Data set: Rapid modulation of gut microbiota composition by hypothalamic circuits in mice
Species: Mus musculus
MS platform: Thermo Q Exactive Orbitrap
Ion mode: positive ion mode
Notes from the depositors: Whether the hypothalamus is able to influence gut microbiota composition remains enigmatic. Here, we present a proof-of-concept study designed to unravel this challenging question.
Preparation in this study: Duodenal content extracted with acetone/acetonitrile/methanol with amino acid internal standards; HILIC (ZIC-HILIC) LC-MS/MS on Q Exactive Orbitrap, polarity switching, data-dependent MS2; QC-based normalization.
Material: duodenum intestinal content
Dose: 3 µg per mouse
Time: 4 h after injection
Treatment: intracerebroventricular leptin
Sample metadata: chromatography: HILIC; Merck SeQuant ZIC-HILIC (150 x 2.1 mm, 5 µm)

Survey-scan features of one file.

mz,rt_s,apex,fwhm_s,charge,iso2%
186.112,538,1.2e6,13,-,-
223.107,538,1.2e6,10,-,-
274.176,538,1.1e6,13,1,-
176.128,538,7.9e5,13,-,-
114.055,538,5.6e5,13,-,-
171.113,538,3.6e5,13,-,-
548.370,538,2.9e5,13,-,-
366.202,538,2.6e5,13,-,-
433.265,538,1.9e5,19,-,-
182.048,538,1.8e5,20,-,-
431.250,538,1.7e5,19,-,-
175.144,538,1.5e5,23,-,-
128.071,538,1.4e5,32,-,-
659.338,538,1.2e5,13,-,-
432.280,538,1.1e5,36,-,-
92.037,538,6.6e4,78,-,-
162.076,542,7.1e5,13,-,-
83.040,542,3.8e5,45,-,-
190.107,542,3.3e5,13,-,-
113.071,542,2.5e5,16,-,-
131.091,542,2.4e5,13,-,-
510.355,545,1.6e6,10,-,-
630.308,545,1.3e6,13,1,-
229.154,545,9.8e5,13,-,-
647.335,545,2.4e5,13,-,-
498.287,545,2.2e5,13,-,-
408.310,545,1.2e5,23,-,-
166.065,545,5.6e4,19,-,-
68.050,545,5.3e4,55,-,-
110.522,545,5.1e4,26,-,-
163.062,545,4.7e4,36,-,-
138.049,548,1.7e6,10,-,-
482.324,548,1.2e6,13,-,-
141.113,548,1.2e6,39,-,-
155.069,548,1.2e6,10,-,-
61.040,548,1.1e6,46,-,-
158.068,548,1.1e6,10,-,-
104.053,548,1.1e6,10,-,-
151.058,548,8.8e5,10,-,-
219.134,548,5.1e5,13,-,-
